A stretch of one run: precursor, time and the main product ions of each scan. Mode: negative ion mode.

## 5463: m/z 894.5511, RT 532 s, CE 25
x <- c(112.985, 129.872, 174.956, 255.231, 292.765, 371.263, 623.904)
rel_int <- c(100, 4, 11, 6, 5, 7, 4)

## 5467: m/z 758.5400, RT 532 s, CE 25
x <- c(78.958, 112.997, 152.996, 196.242, 249.187, 251.202, 253.218, 255.233, 279.234, 281.250, 283.265, 301.948, 389.215, 391.227, 409.238, 415.227, 417.242, 435.253, 544.761, 671.470, 698.513)
rel_int <- c(35, 5, 68, 5, 11, 26, 100, 67, 40, 77, 7, 12, 12, 47, 15, 12, 41, 17, 6, 85, 39)

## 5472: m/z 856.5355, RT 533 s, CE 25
x <- c(112.985, 281.253, 338.183, 611.647)
rel_int <- c(100, 2, 2, 3)

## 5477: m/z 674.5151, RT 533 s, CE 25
x <- c(137.091, 168.043, 199.171, 225.186, 227.202, 241.218, 253.218, 281.250, 340.127, 370.387, 410.269, 430.775, 438.301, 471.425, 674.523)
rel_int <- c(3, 5, 5, 10, 34, 12, 100, 97, 3, 3, 6, 3, 6, 4, 67)

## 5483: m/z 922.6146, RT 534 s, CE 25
x <- c(89.024, 97.029, 101.024, 113.024, 115.040, 119.034, 131.034, 143.035, 157.884, 161.045, 179.056, 180.857, 221.067, 271.229, 354.892, 401.998, 534.493, 552.501, 587.483, 696.545, 714.558, 876.610)
rel_int <- c(20, 5, 20, 15, 4, 11, 5, 12, 4, 31, 29, 3, 9, 11, 4, 4, 26, 8, 4, 20, 8, 100)

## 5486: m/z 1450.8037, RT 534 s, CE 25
x <- c(87.008, 230.068, 290.093, 450.705, 1333.226)
rel_int <- c(80, 45, 100, 60, 48)

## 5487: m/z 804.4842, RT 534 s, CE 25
x <- c(92.946, 171.048, 232.907, 255.233, 257.229, 281.250, 301.219, 303.236, 303.878, 366.129, 452.281, 582.542, 736.497, 744.552)
rel_int <- c(7, 8, 7, 69, 16, 35, 100, 18, 8, 8, 15, 9, 45, 22)

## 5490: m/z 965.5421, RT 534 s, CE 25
x <- c(241.013, 295.265, 371.976, 455.439, 544.569, 897.556)
rel_int <- c(23, 22, 17, 19, 18, 100)

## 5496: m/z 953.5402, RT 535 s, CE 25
x <- c(113.982, 118.987, 152.996, 182.876, 223.002, 241.012, 281.248, 305.249, 307.664, 417.242, 579.298, 611.782, 661.797, 694.175, 881.991, 885.552, 911.648)
rel_int <- c(4, 5, 6, 4, 6, 18, 21, 25, 5, 13, 9, 5, 5, 6, 4, 100, 5)

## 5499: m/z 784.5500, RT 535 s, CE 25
x <- c(78.958, 89.863, 96.969, 139.149, 152.995, 253.217, 255.234, 275.204, 277.220, 279.234, 281.249, 283.265, 285.263, 303.234, 305.250, 307.265, 309.118, 391.227, 409.238, 415.228, 417.240, 419.258, 435.253, 441.244, 606.786, 697.484, 724.541, 745.261)
rel_int <- c(32, 3, 6, 4, 85, 5, 100, 7, 5, 34, 56, 10, 4, 38, 37, 4, 4, 57, 25, 13, 28, 7, 10, 9, 4, 93, 16, 4)

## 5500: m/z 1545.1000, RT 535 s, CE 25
x <- c(81.842, 160.002, 253.217, 277.218, 279.233, 281.251, 290.087, 301.902, 353.289)
rel_int <- c(51, 46, 81, 100, 62, 56, 58, 53, 48)

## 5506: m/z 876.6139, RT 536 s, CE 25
x <- c(85.029, 87.008, 89.024, 97.029, 101.024, 113.024, 119.034, 131.034, 143.034, 158.978, 161.045, 179.056, 221.067, 253.218, 271.229, 279.235, 296.261, 301.218, 303.234, 305.250, 329.251, 355.265, 534.490, 552.502, 696.543, 714.557, 816.561, 876.610)
rel_int <- c(7, 5, 47, 11, 47, 33, 19, 6, 21, 4, 51, 64, 13, 21, 19, 5, 9, 5, 11, 6, 4, 13, 44, 17, 32, 14, 16, 100)

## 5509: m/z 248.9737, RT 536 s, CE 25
x <- c(89.873, 112.985, 172.888, 248.974)
rel_int <- c(1, 10, 1, 100)

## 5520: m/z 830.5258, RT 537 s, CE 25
x <- c(112.985, 195.085, 229.790, 279.234, 281.250, 284.729, 301.896, 303.234, 543.484, 762.511)
rel_int <- c(100, 4, 4, 21, 8, 5, 7, 52, 4, 17)

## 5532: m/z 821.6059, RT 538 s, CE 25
x <- c(255.234, 269.250, 281.248, 284.250, 301.218, 301.898, 327.235, 328.237, 450.303, 451.307, 505.349, 626.541, 761.585)
rel_int <- c(100, 3, 3, 3, 2, 4, 12, 12, 4, 4, 3, 2, 43)

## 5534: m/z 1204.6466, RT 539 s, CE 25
x <- c(112.985, 118.869, 161.045, 179.056, 371.943, 542.732, 1022.671, 1044.653)
rel_int <- c(100, 19, 21, 21, 19, 20, 60, 21)

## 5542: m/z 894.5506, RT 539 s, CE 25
x <- c(78.928, 82.902, 112.985, 143.858, 169.047, 255.234, 301.951, 377.367, 839.060, 873.753)
rel_int <- c(4, 4, 100, 4, 5, 8, 9, 5, 5, 4)

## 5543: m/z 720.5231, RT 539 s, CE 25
x <- c(85.891, 160.046, 213.186, 224.925, 227.202, 241.217, 255.234, 301.952, 327.234, 329.251, 329.411, 522.639, 642.478, 660.506, 720.518)
rel_int <- c(5, 6, 13, 6, 100, 11, 32, 7, 5, 6, 5, 6, 12, 49, 14)

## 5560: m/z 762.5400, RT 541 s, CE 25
x <- c(89.023, 140.011, 196.038, 203.181, 227.202, 239.202, 241.218, 253.218, 255.234, 257.228, 259.243, 267.234, 279.234, 281.250, 301.218, 303.234, 466.296, 478.297, 702.512)
rel_int <- c(2, 7, 5, 4, 4, 19, 23, 53, 9, 20, 4, 6, 14, 64, 100, 29, 2, 11, 28)

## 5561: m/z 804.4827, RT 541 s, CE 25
x <- c(112.985, 140.011, 230.826, 255.234, 257.228, 267.233, 281.249, 301.218, 329.248, 452.280, 515.781, 736.497, 744.552)
rel_int <- c(11, 4, 4, 61, 15, 13, 15, 100, 18, 7, 4, 46, 9)

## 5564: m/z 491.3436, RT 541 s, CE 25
x <- c(433.265, 491.342)
rel_int <- c(100, 2)

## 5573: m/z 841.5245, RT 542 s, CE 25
x <- c(152.996, 255.235, 281.250, 417.244, 491.282, 503.916, 773.538)
rel_int <- c(4, 2, 100, 4, 2, 2, 41)

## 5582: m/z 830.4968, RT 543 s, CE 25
x <- c(112.985, 140.012, 196.037, 203.181, 257.228, 279.233, 281.250, 301.179, 301.218, 301.949, 303.235, 311.154, 478.296, 594.431, 603.243, 762.512, 805.973)
rel_int <- c(25, 4, 4, 3, 18, 7, 54, 5, 100, 5, 12, 3, 12, 3, 3, 50, 3)

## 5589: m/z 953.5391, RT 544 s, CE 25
x <- c(214.033, 241.011, 261.327, 281.252, 293.163, 305.249, 885.553)
rel_int <- c(10, 14, 10, 15, 9, 20, 100)

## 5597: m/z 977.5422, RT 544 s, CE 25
x <- c(78.959, 102.956, 150.155, 152.995, 170.108, 198.031, 217.188, 241.013, 248.910, 262.707, 283.265, 304.973, 327.235, 395.834, 419.259, 581.315, 909.552)
rel_int <- c(5, 5, 5, 7, 5, 5, 7, 26, 5, 5, 20, 5, 16, 5, 16, 19, 100)

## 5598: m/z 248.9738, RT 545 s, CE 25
x <- c(101.125, 112.985, 230.860, 248.974)
rel_int <- c(1, 3, 1, 100)

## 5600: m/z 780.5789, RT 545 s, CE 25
x <- c(253.218, 255.234, 271.229, 279.233, 407.938, 720.561)
rel_int <- c(30, 100, 16, 19, 8, 53)

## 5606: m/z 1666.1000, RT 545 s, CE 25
x <- c(78.958, 89.702, 156.845, 223.002, 241.012, 255.234, 305.250, 356.670, 391.229, 412.832, 553.281, 594.423, 660.082, 859.538, 860.540)
rel_int <- c(11, 7, 6, 10, 34, 26, 25, 7, 14, 7, 11, 8, 7, 100, 99)

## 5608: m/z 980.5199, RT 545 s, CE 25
x <- c(131.953, 146.961, 174.956, 437.295, 622.951, 771.829)
rel_int <- c(3, 31, 100, 4, 5, 4)

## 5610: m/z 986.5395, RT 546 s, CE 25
x <- c(112.985, 174.955, 180.973, 269.833, 653.952)
rel_int <- c(100, 10, 16, 9, 9)

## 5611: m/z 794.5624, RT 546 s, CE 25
x <- c(78.958, 81.041, 255.234, 256.238, 271.229, 328.238, 329.240, 377.248, 688.553, 707.505, 734.536)
rel_int <- c(5, 4, 60, 4, 100, 4, 4, 28, 4, 8, 25)

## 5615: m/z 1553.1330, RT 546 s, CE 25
x <- c(78.958, 168.043, 255.234, 283.244, 327.234, 687.548, 688.556, 790.542)
rel_int <- c(4, 8, 4, 2, 5, 100, 2, 8)

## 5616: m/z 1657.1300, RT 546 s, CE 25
x <- c(78.532, 91.091, 97.961, 130.053, 168.043, 183.800, 255.234, 256.237, 283.244, 284.248, 301.951, 327.234, 328.238, 342.506, 456.678, 480.310, 481.314, 581.319, 635.242, 687.328, 722.319, 790.543, 791.546, 885.549, 886.553, 948.036, 1304.384, 1496.789)
rel_int <- c(5, 5, 4, 5, 5, 5, 77, 12, 37, 8, 6, 100, 32, 4, 5, 19, 7, 4, 5, 4, 5, 92, 84, 8, 11, 5, 5, 5)

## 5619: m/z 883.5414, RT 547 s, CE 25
x <- c(112.985, 180.973, 241.014, 283.266, 301.955, 303.236, 310.224, 458.377, 599.323, 687.544, 883.535)
rel_int <- c(100, 10, 6, 6, 6, 7, 5, 5, 23, 12, 15)

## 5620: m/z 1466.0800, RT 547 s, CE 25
x <- c(78.958, 134.902, 150.929, 186.231, 257.229, 259.803, 281.249, 282.254, 301.219, 302.222, 303.236, 478.301, 615.506, 682.177, 687.549, 688.560, 762.508, 763.518, 808.183, 1081.453)
rel_int <- c(9, 7, 7, 7, 19, 8, 52, 18, 100, 33, 12, 10, 9, 8, 17, 10, 39, 42, 8, 9)

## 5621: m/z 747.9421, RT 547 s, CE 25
x <- c(78.958, 168.043, 687.548, 688.551)
rel_int <- c(9, 28, 100, 35)

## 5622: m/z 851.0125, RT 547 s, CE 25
x <- c(168.042, 177.165, 191.181, 224.070, 229.197, 255.234, 256.238, 283.244, 284.248, 327.234, 328.237, 328.277, 480.311, 481.315, 790.542, 791.548)
rel_int <- c(9, 3, 2, 6, 7, 83, 11, 43, 9, 100, 25, 2, 18, 4, 33, 28)

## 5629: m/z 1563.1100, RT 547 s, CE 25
x <- c(82.242, 120.380, 152.995, 156.769, 167.317, 241.013, 255.233, 263.911, 269.087, 277.219, 283.264, 296.685, 305.250, 391.231, 406.050, 440.593, 704.075, 859.534, 860.542, 1109.924)
rel_int <- c(8, 7, 8, 7, 8, 37, 18, 8, 8, 17, 13, 7, 29, 9, 9, 7, 9, 100, 94, 9)

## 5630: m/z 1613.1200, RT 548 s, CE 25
x <- c(90.732, 97.462, 98.225, 135.456, 146.668, 152.996, 165.204, 216.803, 241.012, 243.531, 283.269, 419.261, 581.321, 700.751, 909.551, 910.557, 1419.557, 1517.572)
rel_int <- c(9, 9, 10, 10, 10, 11, 10, 9, 23, 10, 18, 14, 11, 12, 91, 100, 14, 12)

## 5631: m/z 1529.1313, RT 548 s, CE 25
x <- c(121.817, 168.042, 187.802, 254.725, 687.548)
rel_int <- c(5, 11, 4, 6, 100)

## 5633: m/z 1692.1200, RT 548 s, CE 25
x <- c(86.950, 121.718, 136.799, 223.003, 241.011, 281.249, 281.284, 301.966, 305.250, 370.631, 559.392, 563.997, 586.683, 885.552, 886.557, 1142.956)
rel_int <- c(23, 25, 24, 32, 38, 48, 23, 36, 43, 24, 23, 28, 25, 100, 85, 27)

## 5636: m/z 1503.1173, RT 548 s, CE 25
x <- c(78.958, 89.577, 92.104, 114.338, 128.340, 137.634, 168.043, 277.220, 282.248, 295.597, 307.266, 572.500, 687.547, 687.676, 688.552, 689.567, 740.533, 749.033, 767.133, 824.846, 854.589)
rel_int <- c(5, 3, 3, 3, 3, 3, 9, 3, 3, 3, 3, 3, 100, 6, 9, 4, 5, 3, 3, 4, 3)

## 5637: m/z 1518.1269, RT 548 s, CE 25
x <- c(78.958, 112.985, 168.043, 687.548, 688.548)
rel_int <- c(2, 100, 3, 43, 9)

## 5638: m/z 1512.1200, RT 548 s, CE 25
x <- c(78.958, 89.820, 91.531, 93.443, 96.168, 99.473, 112.297, 119.546, 123.320, 148.546, 162.721, 168.043, 185.167, 287.471, 301.218, 301.899, 302.955, 422.589, 687.548, 688.552, 748.523, 772.729)
rel_int <- c(9, 5, 5, 4, 5, 4, 5, 4, 4, 5, 5, 15, 4, 5, 10, 10, 5, 4, 100, 81, 5, 5)

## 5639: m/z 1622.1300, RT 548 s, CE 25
x <- c(78.399, 79.136, 112.985, 189.754, 329.719, 491.026, 499.555, 533.949, 627.532, 687.547, 688.549, 791.563, 1100.985)
rel_int <- c(6, 6, 100, 6, 7, 7, 6, 7, 6, 28, 26, 7, 7)

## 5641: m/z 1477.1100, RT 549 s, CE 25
x <- c(152.996, 276.021, 281.250, 282.252, 523.526, 687.547, 773.536, 774.541)
rel_int <- c(10, 6, 100, 38, 6, 45, 42, 60)

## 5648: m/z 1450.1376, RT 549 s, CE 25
x <- c(78.958, 168.043, 687.548, 688.555)
rel_int <- c(3, 8, 100, 3)

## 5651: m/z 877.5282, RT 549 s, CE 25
x <- c(78.958, 146.961, 168.043, 174.956, 224.070, 229.198, 230.201, 281.250, 282.253, 283.245, 284.247, 327.234, 328.238, 506.328, 507.330, 553.317, 816.561, 817.562)
rel_int <- c(2, 11, 7, 42, 4, 4, 2, 100, 60, 22, 17, 58, 46, 8, 8, 3, 2, 69)

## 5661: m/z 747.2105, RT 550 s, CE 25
x <- c(78.958, 168.043, 687.548)
rel_int <- c(5, 19, 100)

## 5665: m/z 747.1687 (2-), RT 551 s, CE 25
x <- c(168.043, 687.548)
rel_int <- c(5, 100)

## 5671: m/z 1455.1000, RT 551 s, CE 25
x <- c(78.958, 168.043, 169.046, 227.202, 228.206, 255.233, 256.237, 687.548, 688.551, 689.554, 690.524, 691.515, 692.520)
rel_int <- c(7, 16, 2, 9, 3, 8, 4, 60, 100, 56, 7, 7, 3)

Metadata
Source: Homo sapiens
Mass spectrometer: ABI Sciex 6600 TripleTOF
Genotype: circLARP2 knockout
Material: Cultured cells
Strain: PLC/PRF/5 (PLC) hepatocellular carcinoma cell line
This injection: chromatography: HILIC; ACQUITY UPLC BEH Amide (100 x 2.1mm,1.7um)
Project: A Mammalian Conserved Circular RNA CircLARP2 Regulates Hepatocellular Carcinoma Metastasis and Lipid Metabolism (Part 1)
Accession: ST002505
